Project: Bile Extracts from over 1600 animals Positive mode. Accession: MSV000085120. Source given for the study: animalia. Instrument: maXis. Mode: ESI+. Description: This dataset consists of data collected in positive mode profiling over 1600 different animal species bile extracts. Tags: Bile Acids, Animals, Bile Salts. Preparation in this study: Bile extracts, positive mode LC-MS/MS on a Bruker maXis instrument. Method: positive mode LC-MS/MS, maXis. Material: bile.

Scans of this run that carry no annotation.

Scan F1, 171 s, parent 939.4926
<mz>175.118 216.103 244.134 271.179 288.202 308.161 310.140 328.145 357.238 366.129 385.213 402.244 424.189 442.186 503.299 555.289 652.328 712.370 765.394 937.455 937.500 939.492</mz>
<i>5 1 1 1 6 2 2 2 2 1 3 2 1 1 4 1 1 1 1 2 3 100</i>

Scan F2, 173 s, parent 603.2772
<mz>147.079 152.071 169.097 181.096 186.125 187.121 191.084 198.122 207.102 208.102 209.093 210.095 214.115 227.105 244.128 245.132 323.134 324.137 377.180 394.205 395.200 422.201</mz>
<i>22 6 15 20 42 7 8 4 9 7 36 5 6 9 88 12 100 15 14 21 6 4</i>

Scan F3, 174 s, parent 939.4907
<mz>129.100 215.143 227.101 229.155 244.130 245.116 245.135 274.095 288.207 323.127 342.170 347.126 357.245 394.208 454.259 513.327 516.210 625.271 937.354 937.488 937.526 939.488</mz>
<i>10 17 11 21 32 13 12 18 21 14 12 17 20 15 11 9 9 10 10 15 12 100</i>

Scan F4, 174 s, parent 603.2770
<mz>130.052 147.077 169.097 181.098 186.088 186.125 199.106 207.102 209.094 227.103 231.111 244.129 245.133 259.107 323.136 324.132 347.122 360.158 377.182 394.208 395.191 411.200</mz>
<i>6 26 6 9 3 19 5 5 16 9 5 100 15 5 28 6 4 4 6 10 3 4</i>

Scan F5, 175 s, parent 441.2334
<mz>102.059 107.055 140.068 141.070 167.086 179.119 183.061 185.086 187.109 197.129 209.070 209.128 211.110 215.129 217.116 229.156 230.153 239.135 264.134 268.117 275.070 298.147</mz>
<i>7 7 7 7 10 7 7 7 12 14 6 7 8 9 41 100 8 9 9 6 7 6</i>

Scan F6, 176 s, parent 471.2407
<mz>129.068 130.054 136.078 139.050 147.077 148.062 149.067 183.080 183.116 185.131 195.115 197.101 197.130 198.133 209.127 211.146 213.063 213.100 225.124 247.127 296.152 296.197</mz>
<i>21 41 23 17 15 100 20 17 14 17 26 17 79 21 27 26 31 18 25 49 15 21</i>

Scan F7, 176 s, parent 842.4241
<mz>197.127 203.102 204.108 209.094 215.140 227.105 230.112 296.201 298.133 343.196 347.127 383.230 411.180 411.222 415.219 494.260 495.244 512.267 622.324 640.320 641.284 641.309</mz>
<i>28 78 17 17 28 29 23 17 33 19 28 60 19 59 55 100 27 67 25 22 19 27</i>

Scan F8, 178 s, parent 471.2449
<mz>102.060 130.052 132.087 140.075 148.063 169.134 181.102 183.056 183.116 185.070 195.076 197.129 198.128 209.127 212.089 213.065 214.069 225.123 227.099 247.129 296.192 310.074</mz>
<i>15 29 9 8 84 8 7 9 9 12 10 100 12 11 7 10 9 18 8 25 9 8</i>

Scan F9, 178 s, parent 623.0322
<mz>233.107 245.114 269.937 289.940 331.954 351.957 352.948 353.949 373.962 393.968 395.963 413.975 415.972 455.986 457.981 475.993 477.990 478.987 540.005 541.007 558.015 623.034</mz>
<i>9 10 6 8 13 9 5 6 7 23 5 18 15 21 6 23 46 7 100 12 33 94</i>

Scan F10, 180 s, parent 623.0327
<mz>233.103 245.119 289.941 290.927 331.952 351.960 353.953 373.959 393.969 395.964 413.979 415.972 455.986 457.984 475.994 477.990 478.980 540.005 541.008 558.019 559.014 623.030</mz>
<i>6 7 6 5 12 9 5 5 20 6 14 15 19 5 22 36 6 100 12 27 5 90</i>

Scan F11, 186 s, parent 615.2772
<mz>98.063 130.052 132.084 147.078 186.091 187.074 203.104 215.119 226.120 227.100 241.134 243.112 244.129 245.108 245.133 246.139 271.102 326.147 344.156 423.211 518.256 615.278</mz>
<i>4 4 6 27 4 3 3 5 3 7 4 35 100 6 12 3 4 5 3 5 3 4</i>

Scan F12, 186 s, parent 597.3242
<mz>127.087 155.084 156.085 169.135 170.137 197.129 209.131 225.123 226.156 227.158 254.149 282.146 316.186 351.201 355.195 373.207 379.194 432.255 450.271 451.271 478.258 579.306</mz>
<i>15 53 6 78 13 46 6 11 100 16 21 5 18 21 6 10 26 8 51 12 6 5</i>

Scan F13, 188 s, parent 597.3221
<mz>127.090 155.083 169.134 170.138 197.130 219.132 225.124 226.153 227.159 254.148 264.137 282.142 298.172 316.186 351.203 355.195 373.206 379.196 432.259 450.268 451.272 478.264</mz>
<i>22 71 96 10 39 6 16 100 13 16 6 6 7 14 24 7 6 22 9 41 13 7</i>

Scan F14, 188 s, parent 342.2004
<mz>118.087 120.080 126.026 129.067 136.077 141.068 150.057 163.088 178.049 181.130 186.082 193.094 195.109 196.060 197.128 198.133 211.109 218.151 231.166 277.115 311.141 323.194</mz>
<i>14 8 10 11 11 10 14 9 11 12 8 9 12 34 100 14 10 9 9 12 10 10</i>

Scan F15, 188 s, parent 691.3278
<mz>129.104 197.127 203.105 225.121 226.155 227.156 244.132 269.107 277.118 286.124 325.227 337.184 355.197 423.215 424.228 454.262 482.261 520.277 521.278 619.350 647.317 691.322</mz>
<i>40 7 6 17 100 9 7 7 10 6 8 8 15 9 10 8 13 19 7 12 11 11</i>

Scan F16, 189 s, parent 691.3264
<mz>129.105 169.135 173.099 197.131 225.126 226.155 227.157 244.137 245.112 246.127 258.142 277.116 309.144 325.222 333.161 353.220 355.197 454.260 482.264 520.284 689.305 691.318</mz>
<i>40 10 7 12 22 100 12 15 12 9 7 9 8 13 8 8 26 11 17 8 9 15</i>

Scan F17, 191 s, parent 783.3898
<mz>199.110 216.099 227.104 246.145 300.156 308.161 310.135 328.146 347.193 424.186 425.169 437.203 442.194 443.174 444.177 506.252 507.259 538.247 555.270 556.275 573.284 574.291</mz>
<i>27 34 88 16 15 17 33 53 30 15 16 13 30 58 17 12 10 13 16 13 100 30</i>

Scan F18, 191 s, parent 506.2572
<mz>120.082 177.060 203.100 204.075 205.061 231.122 235.072 241.122 248.098 275.107 276.095 294.107 295.109 324.184 327.067 361.182 362.191 389.169 406.205 407.188 408.195 506.259</mz>
<i>4 2 3 2 3 2 2 3 2 4 7 59 7 2 2 10 2 3 2 100 20 79</i>

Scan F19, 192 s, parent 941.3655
<mz>245.113 246.118 300.136 300.155 318.144 358.198 367.194 401.200 403.166 413.228 486.197 504.217 506.242 589.302 590.309 599.284 600.279 617.296 618.301 619.295 861.398 862.406</mz>
<i>99 18 18 21 10 20 10 9 11 10 32 45 10 17 10 65 12 100 33 9 34 15</i>

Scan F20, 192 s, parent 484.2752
<mz>130.057 155.082 157.135 158.136 177.071 179.044 183.076 185.102 185.131 185.165 195.074 205.063 223.072 226.119 227.124 231.170 232.173 254.113 255.116 339.201 340.210 367.200</mz>
<i>9 50 99 8 11 12 47 8 22 18 26 20 14 57 8 100 14 53 10 51 9 20</i>

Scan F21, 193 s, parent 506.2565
<mz>120.081 126.031 144.088 186.074 187.106 199.110 227.103 231.101 243.116 245.132 261.166 263.056 267.137 294.102 295.114 324.166 361.189 362.192 380.223 407.189 408.181 506.252</mz>
<i>12 8 13 9 11 11 8 8 11 10 9 9 9 58 11 9 12 10 12 100 20 71</i>

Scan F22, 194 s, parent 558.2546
<mz>126.027 132.085 185.091 186.091 187.109 188.109 189.115 197.133 203.098 211.110 213.127 215.116 233.126 243.114 244.118 261.124 271.108 314.123 326.148 327.152 356.158 423.210</mz>
<i>2 17 3 8 100 8 3 4 3 3 3 10 4 53 10 2 7 3 10 3 2 8</i>

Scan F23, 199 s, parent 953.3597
<mz>245.114 246.117 312.156 316.144 358.185 415.164 464.213 465.217 480.187 482.217 498.202 499.202 516.208 517.218 583.292 601.294 611.286 612.282 613.285 629.294 630.295 873.401</mz>
<i>100 6 18 7 8 13 17 7 6 9 50 14 35 9 6 8 57 19 6 25 8 10</i>

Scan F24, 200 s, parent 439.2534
<mz>116.057 120.083 126.019 130.072 132.086 132.102 151.114 167.156 183.115 183.152 184.100 184.117 187.094 200.072 203.126 211.110 215.083 215.140 221.134 229.155 230.161 265.123</mz>
<i>2 7 2 3 3 3 2 2 28 11 3 4 3 3 2 2 8 7 3 100 13 2</i>

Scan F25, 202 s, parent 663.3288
<mz>185.060 186.087 227.105 240.106 242.078 259.103 281.143 297.118 358.193 370.132 371.140 387.163 481.171 497.339 498.134 498.197 499.191 503.292 597.267 604.338 622.352 661.285</mz>
<i>25 35 23 19 47 52 18 30 31 91 23 47 43 25 19 100 28 25 38 23 49 21</i>

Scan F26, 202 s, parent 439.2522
<mz>126.025 136.075 154.125 183.086 183.115 187.112 191.125 193.125 197.131 199.099 207.121 209.129 211.113 214.059 215.138 216.145 229.154 230.156 247.075 253.063 277.124 331.196</mz>
<i>13 8 10 9 34 7 8 8 16 8 11 7 10 9 39 10 100 16 8 8 8 8</i>

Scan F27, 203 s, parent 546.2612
<mz>126.025 163.115 185.135 197.131 199.106 208.064 239.145 288.124 293.190 315.211 321.222 323.238 333.222 334.224 349.217 351.230 367.221 369.232 458.235 476.245 494.256 512.268</mz>
<i>42 33 22 28 23 100 24 89 27 23 22 24 62 24 41 78 27 32 33 46 45 27</i>

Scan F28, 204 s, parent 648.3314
<mz>461.315 478.342 479.325 480.329 481.339 522.358 586.331 604.186 604.342 605.344 606.346 607.344 648.337</mz>
<i>5 19 59 18 4 3 3 2 100 34 13 2 7</i>

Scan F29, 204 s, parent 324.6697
<mz>120.083 126.024 127.022 128.022 147.062 154.122 182.082 190.091 217.169 244.113 245.123 252.144 258.130 259.116 264.149 286.086 286.128 287.128 299.197 306.139 322.178 323.104</mz>
<i>8 100 4 6 5 8 6 5 5 11 4 5 9 10 5 5 21 5 4 5 7 5</i>

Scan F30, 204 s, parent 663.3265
<mz>175.119 185.056 186.086 199.106 200.137 213.127 215.143 240.100 242.076 257.115 259.106 303.131 342.128 370.132 387.163 481.172 498.130 498.192 499.193 597.264 661.232 661.345</mz>
<i>15 24 18 17 21 18 17 15 28 24 50 16 15 100 46 29 15 92 19 46 16 23</i>
